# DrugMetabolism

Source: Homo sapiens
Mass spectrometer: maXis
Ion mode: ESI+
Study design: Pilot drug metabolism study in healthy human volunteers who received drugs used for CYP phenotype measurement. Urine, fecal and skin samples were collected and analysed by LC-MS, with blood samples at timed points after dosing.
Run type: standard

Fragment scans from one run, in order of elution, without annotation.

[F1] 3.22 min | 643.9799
peak 142.932 / 28, peak 198.044 / 21, peak 214.989 / 18
peak 285.058 / 27, peak 325.151 / 24, peak 334.103 / 30
peak 342.084 / 26, peak 385.358 / 37, peak 402.898 / 32
peak 410.958 / 18, peak 433.122 / 21, peak 438.955 / 33
peak 485.992 / 22, peak 513.025 / 20, peak 528.043 / 29
peak 541.506 / 36, peak 543.798 / 20, peak 552.973 / 18
peak 557.024 / 24, peak 563.418 / 24, peak 566.813 / 42
peak 576.014 / 37, peak 581.998 / 20, peak 602.021 / 100
peak 610.345 / 30, peak 622.067 / 30, peak 640.277 / 23
peak 640.999 / 99

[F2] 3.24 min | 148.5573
peak 88.949 / 62, peak 105.028 / 100, peak 106.014 / 62
peak 106.046 / 59, peak 122.024 / 70, peak 129.997 / 62
peak 131.922 / 51

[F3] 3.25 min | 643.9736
peak 116.997 / 31, peak 214.871 / 30, peak 265.041 / 26
peak 328.138 / 23, peak 331.718 / 42, peak 331.950 / 30
peak 333.141 / 23, peak 334.026 / 30, peak 347.177 / 32
peak 375.031 / 32, peak 436.824 / 26, peak 439.847 / 26
peak 451.833 / 25, peak 470.155 / 23, peak 471.899 / 33
peak 475.390 / 25, peak 501.171 / 24, peak 501.564 / 31
peak 521.957 / 30, peak 530.004 / 32, peak 538.781 / 45
peak 560.749 / 31, peak 570.893 / 25, peak 583.968 / 24
peak 602.032 / 100, peak 625.021 / 27, peak 641.005 / 94
peak 642.391 / 25

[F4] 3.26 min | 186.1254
peak 83.081 / 7, peak 95.010 / 8, peak 100.110 / 4
peak 113.039 / 4, peak 130.990 / 4, peak 136.081 / 8
peak 139.107 / 7, peak 143.086 / 5, peak 144.991 / 5
peak 145.100 / 14, peak 145.931 / 5, peak 163.003 / 8
peak 163.112 / 100, peak 164.113 / 5, peak 179.964 / 4
peak 181.014 / 6, peak 181.126 / 22, peak 182.122 / 15

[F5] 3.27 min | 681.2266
peak 151.095 / 9, peak 182.077 / 16, peak 184.037 / 10
peak 315.101 / 9, peak 332.142 / 8, peak 337.106 / 62
peak 338.106 / 12, peak 351.097 / 8, peak 356.922 / 8
peak 365.134 / 100, peak 366.136 / 21, peak 409.136 / 8
peak 442.066 / 8, peak 447.004 / 11, peak 449.025 / 9
peak 452.392 / 9, peak 468.096 / 8, peak 471.452 / 9
peak 505.476 / 9, peak 511.166 / 14, peak 515.976 / 8
peak 516.769 / 8, peak 531.995 / 9, peak 544.931 / 9
peak 589.010 / 8, peak 592.875 / 11, peak 641.009 / 8
peak 681.223 / 8

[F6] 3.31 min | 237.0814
peak 89.053 / 10, peak 121.107 / 4, peak 123.064 / 10
peak 150.071 / 7, peak 162.049 / 5, peak 163.100 / 7
peak 164.088 / 11, peak 166.065 / 17, peak 166.099 / 5
peak 167.074 / 14, peak 181.050 / 7, peak 183.071 / 8
peak 191.045 / 7, peak 191.087 / 6, peak 199.058 / 14
peak 200.087 / 8, peak 207.071 / 52, peak 214.032 / 7
peak 214.074 / 20, peak 215.013 / 6, peak 219.012 / 4
peak 227.067 / 5, peak 228.077 / 29, peak 234.043 / 8
peak 237.081 / 100

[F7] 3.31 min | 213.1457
peak 92.049 / 11, peak 125.981 / 10, peak 133.083 / 10
peak 143.990 / 5, peak 167.000 / 8, peak 189.041 / 5
peak 191.054 / 7, peak 209.268 / 9, peak 213.144 / 100

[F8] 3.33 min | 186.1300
peak 75.021 / 9, peak 79.016 / 15, peak 93.028 / 12
peak 95.012 / 10, peak 102.949 / 6, peak 105.928 / 10
peak 107.043 / 11, peak 116.924 / 8, peak 117.068 / 6
peak 121.066 / 11, peak 127.092 / 19, peak 130.998 / 7
peak 132.098 / 6, peak 143.046 / 7, peak 145.103 / 6
peak 145.926 / 9, peak 156.059 / 8, peak 162.004 / 8
peak 163.002 / 9, peak 163.113 / 100, peak 163.943 / 6
peak 167.109 / 5, peak 174.979 / 6, peak 180.019 / 9
peak 181.034 / 8, peak 181.124 / 71, peak 186.129 / 40

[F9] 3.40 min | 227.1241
peak 105.031 / 7, peak 123.077 / 6, peak 135.081 / 8
peak 136.951 / 5, peak 161.093 / 5, peak 162.010 / 12
peak 181.129 / 6, peak 183.019 / 5, peak 191.113 / 9
peak 197.049 / 8, peak 203.056 / 5, peak 203.106 / 8
peak 209.083 / 9, peak 211.116 / 7, peak 215.029 / 5
peak 216.058 / 12, peak 221.039 / 7, peak 227.125 / 100

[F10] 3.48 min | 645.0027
peak 274.933 / 30, peak 281.135 / 46, peak 334.093 / 43
peak 337.103 / 33, peak 347.955 / 56, peak 374.942 / 37
peak 385.853 / 39, peak 429.813 / 37, peak 462.933 / 46
peak 477.941 / 35, peak 494.980 / 61, peak 498.083 / 56
peak 508.988 / 68, peak 555.419 / 41, peak 563.070 / 54
peak 566.826 / 43, peak 567.026 / 54, peak 573.114 / 35
peak 577.389 / 30, peak 579.793 / 68, peak 580.452 / 39
peak 582.378 / 35, peak 602.047 / 43, peak 609.042 / 48
peak 622.025 / 100, peak 641.509 / 39, peak 642.317 / 50
peak 642.999 / 46

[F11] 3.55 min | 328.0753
peak 177.108 / 3, peak 200.019 / 2, peak 229.083 / 3
peak 244.906 / 3, peak 249.090 / 3, peak 252.097 / 3
peak 254.885 / 2, peak 266.921 / 2, peak 267.040 / 2
peak 269.281 / 3, peak 277.089 / 3, peak 282.072 / 7
peak 282.197 / 2, peak 283.112 / 3, peak 283.925 / 4
peak 295.040 / 3, peak 296.046 / 3, peak 300.922 / 2
peak 308.078 / 3, peak 309.869 / 3, peak 310.004 / 2
peak 310.065 / 100, peak 310.115 / 3, peak 311.069 / 21
peak 312.062 / 5, peak 315.103 / 3, peak 326.272 / 2
peak 328.076 / 36

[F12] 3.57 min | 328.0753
peak 105.030 / 6, peak 134.937 / 3, peak 149.051 / 4
peak 149.070 / 4, peak 163.103 / 4, peak 186.919 / 4
peak 227.016 / 4, peak 229.087 / 3, peak 241.041 / 4
peak 244.049 / 4, peak 246.944 / 4, peak 247.056 / 6
peak 249.086 / 4, peak 254.087 / 7, peak 255.096 / 4
peak 263.086 / 4, peak 268.055 / 4, peak 282.102 / 3
peak 289.982 / 4, peak 301.002 / 7, peak 304.987 / 4
peak 307.997 / 4, peak 310.064 / 100, peak 310.119 / 4
peak 311.063 / 14, peak 325.207 / 4, peak 326.255 / 5
peak 328.077 / 24

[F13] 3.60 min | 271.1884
peak 99.983 / 11, peak 102.086 / 6, peak 103.956 / 6
peak 152.932 / 12, peak 161.035 / 8, peak 208.937 / 7
peak 219.021 / 8, peak 224.965 / 7, peak 237.129 / 7
peak 240.063 / 10, peak 244.058 / 8, peak 254.249 / 8
peak 261.141 / 6, peak 271.190 / 100

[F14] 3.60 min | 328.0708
peak 99.041 / 2, peak 176.012 / 2, peak 186.101 / 1
peak 199.106 / 2, peak 212.023 / 2, peak 216.998 / 2
peak 238.914 / 2, peak 242.064 / 2, peak 256.048 / 4
peak 258.935 / 2, peak 267.045 / 4, peak 278.101 / 3
peak 281.057 / 2, peak 282.072 / 2, peak 283.054 / 2
peak 283.079 / 3, peak 284.062 / 2, peak 285.092 / 2
peak 295.974 / 2, peak 302.862 / 2, peak 305.043 / 2
peak 310.021 / 3, peak 310.064 / 100, peak 310.284 / 2
peak 311.069 / 19, peak 312.065 / 2, peak 319.036 / 2
peak 328.074 / 15

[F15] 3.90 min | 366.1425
peak 133.968 / 6, peak 136.916 / 7, peak 163.074 / 8
peak 183.099 / 5, peak 234.107 / 7, peak 266.019 / 5
peak 286.070 / 6, peak 299.073 / 5, peak 301.108 / 9
peak 305.073 / 6, peak 313.010 / 11, peak 319.276 / 8
peak 321.123 / 8, peak 326.978 / 7, peak 332.023 / 7
peak 347.429 / 13, peak 352.271 / 11, peak 354.690 / 7
peak 357.167 / 6, peak 363.162 / 7, peak 366.142 / 100

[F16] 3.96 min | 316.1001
peak 83.041 / 3, peak 85.099 / 3, peak 91.048 / 2
peak 109.097 / 3, peak 123.039 / 3, peak 149.057 / 100
peak 150.059 / 12, peak 152.190 / 2, peak 180.046 / 2
peak 180.110 / 2, peak 184.116 / 3, peak 194.062 / 3
peak 202.033 / 2, peak 205.057 / 2, peak 229.061 / 2
peak 242.070 / 2, peak 268.095 / 2, peak 272.080 / 7
peak 276.903 / 2, peak 286.137 / 4, peak 289.096 / 3
peak 293.047 / 3, peak 300.042 / 4, peak 300.070 / 13
peak 301.075 / 7, peak 314.096 / 5, peak 314.328 / 2
peak 316.099 / 33

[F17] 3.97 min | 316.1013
peak 105.032 / 5, peak 143.087 / 5, peak 149.057 / 100
peak 150.059 / 19, peak 151.070 / 6, peak 166.029 / 5
peak 181.060 / 3, peak 189.999 / 4, peak 200.941 / 3
peak 204.023 / 3, peak 243.007 / 2, peak 246.078 / 3
peak 252.123 / 2, peak 268.094 / 2, peak 270.069 / 2
peak 272.083 / 12, peak 282.983 / 2, peak 289.112 / 4
peak 299.071 / 2, peak 300.073 / 14, peak 312.806 / 2
peak 314.089 / 4, peak 316.101 / 57

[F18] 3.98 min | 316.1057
peak 87.040 / 3, peak 105.029 / 4, peak 118.056 / 2
peak 149.057 / 100, peak 150.061 / 9, peak 167.042 / 2
peak 188.952 / 3, peak 216.038 / 2, peak 223.050 / 2
peak 228.895 / 3, peak 247.058 / 3, peak 250.925 / 2
peak 255.995 / 3, peak 263.922 / 2, peak 270.015 / 2
peak 272.076 / 8, peak 273.088 / 5, peak 278.072 / 3
peak 291.070 / 2, peak 293.137 / 2, peak 295.126 / 4
peak 299.072 / 2, peak 300.071 / 14, peak 302.060 / 3
peak 310.931 / 2, peak 314.090 / 3, peak 314.161 / 2
peak 316.105 / 23

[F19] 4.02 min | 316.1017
peak 105.032 / 8, peak 113.095 / 3, peak 117.995 / 3
peak 149.058 / 100, peak 150.059 / 13, peak 151.064 / 5
peak 164.016 / 3, peak 169.121 / 3, peak 173.085 / 5
peak 212.918 / 3, peak 240.108 / 3, peak 246.087 / 5
peak 257.259 / 3, peak 259.059 / 4, peak 259.125 / 3
peak 268.092 / 4, peak 272.016 / 3, peak 272.081 / 29
peak 273.087 / 4, peak 282.881 / 4, peak 283.115 / 3
peak 284.079 / 3, peak 288.081 / 4, peak 300.076 / 33
peak 301.078 / 4, peak 310.954 / 3, peak 314.089 / 4
peak 316.102 / 66

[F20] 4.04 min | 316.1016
peak 105.032 / 4, peak 131.072 / 3, peak 136.033 / 2
peak 149.058 / 100, peak 150.061 / 6, peak 170.979 / 2
peak 179.030 / 3, peak 180.035 / 2, peak 191.029 / 3
peak 246.074 / 2, peak 247.082 / 2, peak 268.963 / 2
peak 272.083 / 10, peak 274.081 / 2, peak 275.018 / 3
peak 281.213 / 2, peak 282.106 / 4, peak 287.109 / 3
peak 300.072 / 20, peak 300.245 / 3, peak 301.053 / 4
peak 301.081 / 7, peak 302.083 / 4, peak 304.779 / 3
peak 305.152 / 2, peak 314.066 / 3, peak 314.097 / 8
peak 316.102 / 48

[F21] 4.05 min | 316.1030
peak 149.057 / 100, peak 150.060 / 5, peak 165.019 / 2
peak 184.128 / 2, peak 229.074 / 2, peak 246.045 / 3
peak 264.015 / 2, peak 264.940 / 3, peak 272.081 / 11
peak 273.081 / 2, peak 275.065 / 2, peak 287.107 / 2
peak 294.023 / 4, peak 297.099 / 1, peak 298.253 / 2
peak 300.048 / 2, peak 300.075 / 15, peak 301.089 / 2
peak 307.036 / 2, peak 314.092 / 5, peak 316.101 / 36

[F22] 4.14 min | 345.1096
peak 105.029 / 5, peak 156.108 / 5, peak 163.072 / 47
peak 164.079 / 18, peak 206.078 / 5, peak 270.022 / 5
peak 271.113 / 6, peak 290.986 / 5, peak 303.092 / 8
peak 317.114 / 17, peak 318.920 / 8, peak 327.268 / 4
peak 345.110 / 100

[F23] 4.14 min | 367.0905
peak 85.020 / 5, peak 97.023 / 7, peak 145.021 / 6
peak 198.996 / 7, peak 228.978 / 6, peak 237.897 / 7
peak 244.098 / 7, peak 285.151 / 7, peak 303.038 / 6
peak 327.829 / 9, peak 365.044 / 7, peak 365.133 / 100
peak 367.092 / 26

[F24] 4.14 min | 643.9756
peak 269.082 / 74, peak 280.061 / 55, peak 300.158 / 52
peak 305.037 / 64, peak 316.935 / 43, peak 333.166 / 88
peak 347.093 / 45, peak 371.074 / 50, peak 373.963 / 50
peak 407.038 / 64, peak 455.083 / 52, peak 478.989 / 38
peak 486.784 / 38, peak 487.547 / 74, peak 538.997 / 43
peak 545.082 / 57, peak 568.003 / 43, peak 574.429 / 52
peak 579.971 / 38, peak 587.141 / 43, peak 595.508 / 52
peak 602.018 / 100, peak 609.091 / 57, peak 612.540 / 67
peak 619.502 / 52, peak 621.113 / 45, peak 621.547 / 91
peak 631.505 / 71

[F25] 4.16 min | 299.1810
peak 197.013 / 5, peak 224.942 / 5, peak 237.163 / 5
peak 253.182 / 11, peak 270.030 / 5, peak 284.278 / 5
peak 293.979 / 5, peak 297.238 / 9, peak 299.185 / 100

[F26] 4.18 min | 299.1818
peak 109.062 / 4, peak 165.003 / 4, peak 195.091 / 5
peak 207.058 / 5, peak 217.180 / 3, peak 254.180 / 4
peak 284.295 / 5, peak 291.049 / 6, peak 294.958 / 5
peak 297.236 / 4, peak 299.183 / 100

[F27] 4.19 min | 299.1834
peak 149.064 / 6, peak 253.178 / 8, peak 266.971 / 6
peak 275.004 / 5, peak 279.088 / 6, peak 284.301 / 5
peak 286.021 / 6, peak 286.139 / 5, peak 287.020 / 8
peak 287.095 / 7, peak 294.958 / 7, peak 299.181 / 100

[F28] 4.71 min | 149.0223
peak 106.034 / 18, peak 121.025 / 18, peak 127.968 / 9
peak 135.983 / 16, peak 149.022 / 100

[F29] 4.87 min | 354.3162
peak 93.038 / 8, peak 95.011 / 5, peak 113.022 / 6
peak 113.073 / 6, peak 117.069 / 12, peak 121.060 / 10
peak 131.085 / 12, peak 147.080 / 12, peak 167.019 / 8
peak 233.187 / 6, peak 285.258 / 12, peak 294.318 / 5
peak 299.072 / 5, peak 313.278 / 6, peak 313.305 / 9
peak 314.303 / 7, peak 315.025 / 6, peak 329.864 / 5
peak 331.302 / 100, peak 332.299 / 14, peak 333.296 / 6
peak 335.233 / 7, peak 348.763 / 7, peak 349.299 / 6
peak 350.315 / 8, peak 351.323 / 6, peak 352.219 / 6
peak 354.319 / 24

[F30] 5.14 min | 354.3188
peak 75.005 / 6, peak 82.928 / 10, peak 99.060 / 7
peak 100.071 / 7, peak 111.061 / 6, peak 113.022 / 8
peak 125.017 / 7, peak 131.085 / 13, peak 139.077 / 7
peak 144.086 / 20, peak 147.081 / 5, peak 148.084 / 6
peak 155.123 / 12, peak 198.185 / 7, peak 251.076 / 7
peak 294.175 / 5, peak 297.217 / 11, peak 313.288 / 19
peak 314.278 / 10, peak 331.302 / 100, peak 331.879 / 7
peak 332.267 / 7, peak 332.312 / 17, peak 333.308 / 15
peak 338.342 / 7, peak 349.310 / 8, peak 352.218 / 7
peak 354.321 / 30

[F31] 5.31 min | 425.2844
peak 101.054 / 6, peak 167.051 / 5, peak 180.984 / 5
peak 207.021 / 4, peak 209.063 / 4, peak 220.900 / 8
peak 221.188 / 5, peak 264.937 / 8, peak 269.105 / 5
peak 281.135 / 4, peak 348.327 / 5, peak 365.135 / 14
peak 366.147 / 8, peak 366.818 / 6, peak 388.011 / 10
peak 397.217 / 7, peak 410.453 / 5, peak 423.253 / 6
peak 425.286 / 100

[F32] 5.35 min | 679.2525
peak 82.938 / 7, peak 115.077 / 7, peak 257.977 / 9
peak 278.122 / 10, peak 279.860 / 6, peak 291.230 / 7
peak 337.107 / 100, peak 338.108 / 13, peak 364.212 / 7
peak 365.136 / 96, peak 366.135 / 21, peak 367.137 / 9
peak 367.170 / 5, peak 510.397 / 7, peak 596.906 / 5
peak 607.383 / 8, peak 616.058 / 9, peak 619.089 / 6
peak 622.806 / 7, peak 626.500 / 9, peak 634.084 / 5
peak 656.089 / 7, peak 659.314 / 6, peak 661.341 / 6
peak 675.099 / 6, peak 676.487 / 8, peak 679.260 / 8

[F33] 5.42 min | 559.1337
peak 223.071 / 2, peak 224.063 / 2, peak 225.040 / 3
peak 227.039 / 3, peak 229.000 / 3, peak 245.054 / 2
peak 268.967 / 2, peak 285.003 / 3, peak 285.105 / 2
peak 287.015 / 3, peak 299.059 / 2, peak 337.104 / 3
peak 343.902 / 2, peak 355.060 / 2, peak 357.070 / 2
peak 371.107 / 4, peak 373.103 / 2, peak 374.095 / 3
peak 406.872 / 4, peak 486.301 / 2, peak 502.739 / 2
peak 513.730 / 2, peak 532.051 / 2, peak 556.194 / 3
peak 556.283 / 2, peak 557.253 / 2, peak 557.406 / 2
peak 559.132 / 100

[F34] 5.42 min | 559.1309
peak 224.070 / 1, peak 225.052 / 2, peak 226.067 / 1
peak 227.035 / 1, peak 228.025 / 1, peak 277.053 / 1
peak 286.843 / 1, peak 287.015 / 2, peak 289.003 / 1
peak 298.084 / 1, peak 299.079 / 2, peak 301.080 / 1
peak 302.064 / 1, peak 355.082 / 1, peak 358.069 / 1
peak 359.068 / 1, peak 371.100 / 2, peak 372.105 / 1
peak 373.098 / 5, peak 374.102 / 2, peak 375.106 / 1
peak 394.098 / 1, peak 417.079 / 1, peak 418.990 / 1
peak 431.767 / 1, peak 478.962 / 1, peak 555.906 / 1
peak 559.130 / 100

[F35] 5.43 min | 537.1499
peak 149.045 / 5, peak 167.001 / 6, peak 169.029 / 5
peak 207.027 / 9, peak 223.061 / 26, peak 224.063 / 12
peak 225.051 / 18, peak 227.057 / 6, peak 254.996 / 6
peak 265.023 / 6, peak 285.006 / 44, peak 286.009 / 7
peak 287.007 / 15, peak 297.098 / 5, peak 299.065 / 26
peak 355.070 / 87, peak 356.056 / 9, peak 357.069 / 27
peak 359.029 / 8, peak 359.058 / 5, peak 360.794 / 7
peak 371.100 / 100, peak 372.101 / 26, peak 373.088 / 14
peak 374.094 / 10, peak 445.132 / 7, peak 489.822 / 6
peak 499.785 / 5

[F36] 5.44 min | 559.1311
peak 149.060 / 1, peak 210.011 / 1, peak 224.052 / 1
peak 225.055 / 1, peak 286.003 / 2, peak 287.850 / 1
peak 290.004 / 1, peak 294.086 / 1, peak 298.106 / 1
peak 305.074 / 2, peak 315.097 / 1, peak 332.302 / 1
peak 355.061 / 1, peak 357.076 / 1, peak 357.171 / 1
peak 358.064 / 2, peak 371.102 / 1, peak 372.079 / 1
peak 373.051 / 1, peak 373.100 / 2, peak 374.099 / 3
peak 386.986 / 1, peak 431.983 / 1, peak 447.117 / 1
peak 521.299 / 1, peak 556.509 / 1, peak 557.356 / 1
peak 559.133 / 100

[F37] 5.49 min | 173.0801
peak 125.963 / 11, peak 130.082 / 8, peak 133.918 / 5
peak 173.076 / 100

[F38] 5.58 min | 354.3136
peak 77.001 / 11, peak 79.014 / 8, peak 83.080 / 9
peak 99.057 / 13, peak 100.057 / 6, peak 107.047 / 9
peak 117.068 / 24, peak 131.084 / 8, peak 132.076 / 13
peak 149.099 / 7, peak 195.209 / 8, peak 245.240 / 11
peak 263.022 / 7, peak 268.330 / 13, peak 271.114 / 8
peak 279.249 / 13, peak 295.290 / 15, peak 310.311 / 9
peak 313.294 / 28, peak 314.293 / 25, peak 331.301 / 100
peak 332.309 / 62, peak 333.297 / 8, peak 334.305 / 9
peak 344.982 / 7, peak 350.319 / 14, peak 351.831 / 12
peak 354.319 / 26

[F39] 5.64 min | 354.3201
peak 75.024 / 11, peak 76.999 / 16, peak 78.008 / 11
peak 81.064 / 10, peak 95.010 / 20, peak 95.035 / 9
peak 99.061 / 11, peak 109.048 / 10, peak 116.102 / 12
peak 117.068 / 22, peak 131.086 / 23, peak 145.101 / 11
peak 147.078 / 15, peak 149.083 / 9, peak 219.014 / 8
peak 233.232 / 9, peak 247.211 / 12, peak 263.231 / 9
peak 313.292 / 68, peak 314.291 / 15, peak 331.302 / 100
peak 333.308 / 16, peak 335.159 / 8, peak 340.884 / 9
peak 349.316 / 23, peak 351.840 / 18, peak 352.223 / 10
peak 354.317 / 39

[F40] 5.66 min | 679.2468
peak 123.037 / 4, peak 143.105 / 4, peak 175.038 / 7
peak 208.889 / 5, peak 287.014 / 5, peak 299.026 / 6
peak 300.288 / 7, peak 303.029 / 5, peak 323.058 / 5
peak 323.158 / 5, peak 337.103 / 73, peak 338.110 / 12
peak 339.102 / 5, peak 365.093 / 5, peak 365.138 / 100
peak 366.135 / 21, peak 367.155 / 7, peak 381.050 / 6
peak 391.306 / 5, peak 515.928 / 6, peak 518.787 / 8
peak 551.032 / 5, peak 553.916 / 4, peak 595.669 / 5
peak 604.986 / 4, peak 649.144 / 4, peak 674.602 / 4
peak 675.526 / 5

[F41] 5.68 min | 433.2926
peak 117.955 / 9, peak 172.984 / 5, peak 183.996 / 7
peak 190.887 / 5, peak 197.006 / 9, peak 229.004 / 13
peak 232.994 / 5, peak 235.033 / 9, peak 247.018 / 7
peak 267.096 / 14, peak 282.119 / 6, peak 283.082 / 5
peak 315.808 / 6, peak 317.088 / 5, peak 328.032 / 5
peak 363.194 / 7, peak 364.146 / 9, peak 372.376 / 8
peak 390.779 / 8, peak 392.836 / 8, peak 400.281 / 6
peak 408.787 / 6, peak 430.333 / 6, peak 430.449 / 9
peak 431.179 / 7, peak 431.348 / 7, peak 433.295 / 100

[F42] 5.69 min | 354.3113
peak 76.999 / 15, peak 97.098 / 11, peak 117.071 / 28
peak 129.069 / 12, peak 131.091 / 7, peak 148.073 / 9
peak 150.057 / 7, peak 157.101 / 8, peak 173.136 / 8
peak 227.127 / 6, peak 235.243 / 5, peak 267.201 / 11
peak 276.878 / 6, peak 279.116 / 6, peak 288.879 / 9
peak 306.919 / 6, peak 313.292 / 17, peak 314.288 / 7
peak 315.294 / 8, peak 321.322 / 7, peak 329.866 / 5
peak 331.302 / 100, peak 332.311 / 21, peak 333.307 / 13
peak 333.820 / 7, peak 349.313 / 6, peak 351.831 / 8
peak 352.142 / 9

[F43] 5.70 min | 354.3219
peak 77.000 / 4, peak 93.031 / 4, peak 95.010 / 8
peak 111.110 / 8, peak 113.067 / 4, peak 117.070 / 5
peak 118.083 / 5, peak 131.084 / 7, peak 137.130 / 4
peak 147.083 / 8, peak 148.088 / 4, peak 215.066 / 4
peak 223.161 / 5, peak 230.870 / 4, peak 272.241 / 4
peak 285.267 / 5, peak 313.286 / 25, peak 314.294 / 4
peak 326.033 / 5, peak 327.913 / 5, peak 331.052 / 5
peak 331.303 / 100, peak 332.276 / 4, peak 332.308 / 18
peak 337.405 / 7, peak 349.318 / 18, peak 352.171 / 4
peak 354.322 / 49

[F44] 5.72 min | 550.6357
peak 298.348 / 4, peak 323.065 / 5, peak 337.110 / 3
peak 342.953 / 4, peak 365.180 / 3, peak 373.964 / 3
peak 381.300 / 3, peak 413.973 / 4, peak 426.421 / 4
peak 488.006 / 5, peak 509.526 / 4, peak 511.048 / 3
peak 545.814 / 5, peak 547.362 / 3, peak 547.483 / 5
peak 548.051 / 12, peak 548.105 / 3, peak 548.367 / 3
peak 549.049 / 6, peak 550.633 / 100

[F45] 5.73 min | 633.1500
peak 108.082 / 3, peak 180.080 / 3, peak 206.864 / 3
peak 215.991 / 3, peak 223.062 / 5, peak 224.062 / 5
peak 225.047 / 4, peak 241.216 / 3, peak 244.179 / 3
peak 253.009 / 4, peak 269.972 / 2, peak 281.098 / 3
peak 282.043 / 3, peak 296.877 / 4, peak 301.067 / 5
peak 302.060 / 3, peak 338.112 / 4, peak 355.065 / 6
peak 356.071 / 3, peak 365.138 / 3, peak 371.099 / 4
peak 373.100 / 5, peak 449.120 / 3, peak 475.257 / 3
peak 523.385 / 2, peak 630.348 / 2, peak 631.548 / 2
peak 633.150 / 100

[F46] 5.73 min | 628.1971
peak 163.110 / 10, peak 172.979 / 9, peak 223.058 / 58
peak 224.069 / 14, peak 225.042 / 14, peak 259.995 / 9
peak 281.049 / 14, peak 285.008 / 28, peak 297.088 / 22
peak 299.065 / 33, peak 300.066 / 20, peak 337.102 / 8
peak 341.006 / 11, peak 355.070 / 75, peak 356.069 / 30
peak 357.073 / 13, peak 359.020 / 15, peak 371.104 / 100
peak 372.101 / 56, peak 373.099 / 18, peak 429.082 / 21
peak 430.099 / 10, peak 431.094 / 15, peak 445.135 / 13
peak 447.125 / 17, peak 481.984 / 12, peak 625.035 / 14
peak 628.190 / 12

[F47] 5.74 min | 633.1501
peak 149.044 / 1, peak 159.134 / 1, peak 223.059 / 2
peak 225.064 / 2, peak 226.044 / 1, peak 287.002 / 1
peak 299.083 / 1, peak 301.065 / 1, peak 310.204 / 1
peak 343.979 / 1, peak 355.074 / 2, peak 356.073 / 2
peak 357.068 / 1, peak 359.030 / 1, peak 361.029 / 1
peak 371.103 / 2, peak 372.102 / 2, peak 373.099 / 5
peak 373.790 / 1, peak 374.102 / 3, peak 375.110 / 1
peak 377.796 / 1, peak 431.090 / 1, peak 447.111 / 2
peak 566.111 / 1, peak 618.507 / 1, peak 631.541 / 1
peak 633.151 / 100

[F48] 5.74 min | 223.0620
peak 136.080 / 14, peak 137.961 / 14, peak 153.977 / 16
peak 155.971 / 33, peak 171.973 / 12, peak 177.951 / 28
peak 194.997 / 11, peak 195.114 / 38, peak 198.972 / 13
peak 200.971 / 59, peak 201.970 / 31, peak 207.026 / 33
peak 209.028 / 30, peak 223.064 / 100

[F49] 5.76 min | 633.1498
peak 87.042 / 1, peak 151.013 / 1, peak 189.116 / 1
peak 189.152 / 1, peak 190.899 / 1, peak 223.064 / 3
peak 225.048 / 1, peak 253.944 / 1, peak 301.075 / 1
peak 311.013 / 1, peak 333.148 / 2, peak 337.105 / 3
peak 355.072 / 2, peak 356.069 / 1, peak 357.060 / 4
peak 358.073 / 3, peak 371.105 / 2, peak 372.111 / 3
peak 373.105 / 8, peak 376.082 / 1, peak 431.074 / 1
peak 447.113 / 3, peak 448.135 / 1, peak 465.330 / 1
peak 550.982 / 1, peak 574.065 / 1, peak 611.877 / 1
peak 633.148 / 100

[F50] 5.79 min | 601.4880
peak 147.079 / 6, peak 166.978 / 7, peak 184.980 / 11
peak 194.990 / 11, peak 197.012 / 16, peak 211.996 / 8
peak 214.000 / 8, peak 214.978 / 12, peak 228.980 / 6
peak 231.015 / 14, peak 233.157 / 7, peak 255.960 / 7
peak 281.097 / 12, peak 282.106 / 13, peak 286.156 / 7
peak 299.068 / 6, peak 301.092 / 6, peak 345.189 / 7
peak 354.216 / 6, peak 449.273 / 7, peak 502.663 / 7
peak 541.015 / 8, peak 574.404 / 8, peak 598.447 / 7
peak 599.275 / 11, peak 599.305 / 10, peak 599.536 / 6
peak 601.490 / 100

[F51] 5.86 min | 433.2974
peak 83.080 / 8, peak 127.105 / 8, peak 151.047 / 7
peak 181.981 / 8, peak 194.992 / 21, peak 197.010 / 12
peak 198.012 / 14, peak 210.988 / 6, peak 212.958 / 9
peak 213.011 / 11, peak 214.012 / 7, peak 229.001 / 20
peak 267.086 / 11, peak 269.081 / 6, peak 281.106 / 15
peak 282.100 / 16, peak 283.089 / 6, peak 299.113 / 8
peak 301.095 / 6, peak 333.785 / 8, peak 344.013 / 9
peak 367.987 / 6, peak 373.214 / 9, peak 377.769 / 6
peak 407.766 / 9, peak 409.279 / 6, peak 431.252 / 9
peak 433.301 / 100
